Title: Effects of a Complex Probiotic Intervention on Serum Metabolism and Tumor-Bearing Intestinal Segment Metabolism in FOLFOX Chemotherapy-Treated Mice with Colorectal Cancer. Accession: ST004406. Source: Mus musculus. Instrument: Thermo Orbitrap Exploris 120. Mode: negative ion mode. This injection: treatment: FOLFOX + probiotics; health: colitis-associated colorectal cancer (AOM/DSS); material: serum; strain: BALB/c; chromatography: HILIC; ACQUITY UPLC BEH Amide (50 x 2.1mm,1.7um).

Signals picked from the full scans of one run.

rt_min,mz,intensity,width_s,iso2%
4.13,284.266,3.4e5,17,-
4.13,232.882,3.4e5,3,-
4.13,292.893,3.2e5,3,-
4.13,96.965,3.1e5,3,-
4.13,118.941,3.0e5,4,-
4.13,96.954,2.7e5,3,-
4.13,198.917,2.6e5,3,-
4.13,314.859,2.5e5,5,-
4.13,238.878,2.1e5,3,-
4.13,434.825,2.0e5,4,-
4.13,175.936,2.0e5,4,-
4.13,330.839,1.9e5,3,-
4.13,256.889,1.9e5,3,-
4.13,396.823,1.9e5,3,-
4.13,179.881,1.8e5,4,-
4.13,96.966,1.8e5,4,-
4.13,178.912,1.8e5,3,-
4.13,97.964,1.7e5,3,-
4.13,96.952,1.6e5,3,-
4.13,88.040,1.5e5,5,-
4.13,338.852,1.4e5,4,-
4.13,237.881,1.1e5,3,-
4.13,178.962,1.0e5,4,-
4.13,276.840,9.9e4,3,-
4.13,197.921,9.2e4,3,-
4.13,90.009,8.8e4,4,-
4.13,102.055,8.8e4,6,-
4.13,255.892,8.5e4,3,-
4.13,295.226,8.2e4,15,-
4.13,330.850,7.6e4,3,-
4.13,257.238,7.6e4,10,-
4.13,125.899,7.0e4,6,-
4.13,283.103,6.9e4,7,-
4.13,294.886,6.9e4,4,-
4.13,75.008,6.8e4,4,-
4.13,275.020,6.3e4,3,-
4.13,71.013,6.0e4,4,-
4.13,415.304,5.7e4,7,-
4.13,260.838,5.5e4,3,-
4.13,356.887,5.4e4,4,-
4.13,223.081,4.3e4,6,-
4.13,217.907,4.2e4,3,-
4.13,683.098,4.2e4,14,-
4.13,298.245,3.8e4,5,-
4.13,164.071,3.2e4,6,-
4.13,146.024,3.1e4,5,-
4.14,141.016,1.7e6,18,-
4.14,474.777,1.4e5,4,-
4.14,570.742,1.0e5,3,-
4.14,251.866,9.2e4,4,-
4.14,113.024,7.7e4,8,-
4.14,233.154,7.0e4,16,-
4.14,171.910,5.4e4,13,-
4.14,254.219,5.1e4,11,-
4.14,171.102,5.0e4,11,-
4.14,151.060,4.5e4,14,-
4.14,256.960,4.2e4,5,-
4.14,111.019,4.1e4,14,-
4.14,328.235,3.9e4,19,-
4.14,125.024,3.7e4,15,-
4.14,110.024,3.3e4,8,-
4.15,274.103,6.9e5,4,-
4.15,158.993,2.9e5,7,-
4.15,196.884,2.8e5,4,-
4.15,488.161,1.4e5,2,-
4.15,372.070,1.2e5,4,-
4.15,94.980,1.1e5,11,-
4.15,297.242,9.1e4,72,-
4.15,147.946,4.6e4,11,-
4.15,309.279,4.5e4,8,-
4.15,534.784,4.4e4,4,-
4.15,302.965,3.9e4,7,-
4.15,610.700,3.2e4,4,-
4.15,105.989,3.0e4,11,-
4.17,330.891,5.7e5,3,12
4.17,254.910,4.8e5,3,-
4.17,253.913,4.8e5,3,-
4.17,304.980,3.8e5,3,-
4.17,348.901,2.3e5,3,-
4.17,220.938,1.9e5,7,-
4.17,392.922,1.6e5,3,-
4.17,260.872,1.4e5,5,-
4.17,298.915,1.3e5,4,-
4.17,408.867,1.3e5,3,-
4.17,358.838,1.2e5,6,-
4.17,207.014,1.2e5,3,-
4.17,478.788,1.0e5,5,-
4.17,314.945,1.0e5,3,-
4.17,200.944,1.0e5,7,-
4.17,112.937,1.0e5,4,-
4.17,286.970,8.7e4,6,-
4.17,238.890,8.2e4,7,-
4.17,116.982,8.0e4,6,-
4.17,283.067,7.6e4,3,-
4.17,390.857,7.5e4,4,-
4.17,391.925,6.5e4,3,-
4.17,426.876,6.1e4,5,-
4.17,138.970,5.6e4,6,-
4.17,313.948,5.3e4,2,-
4.17,87.008,5.3e4,9,-
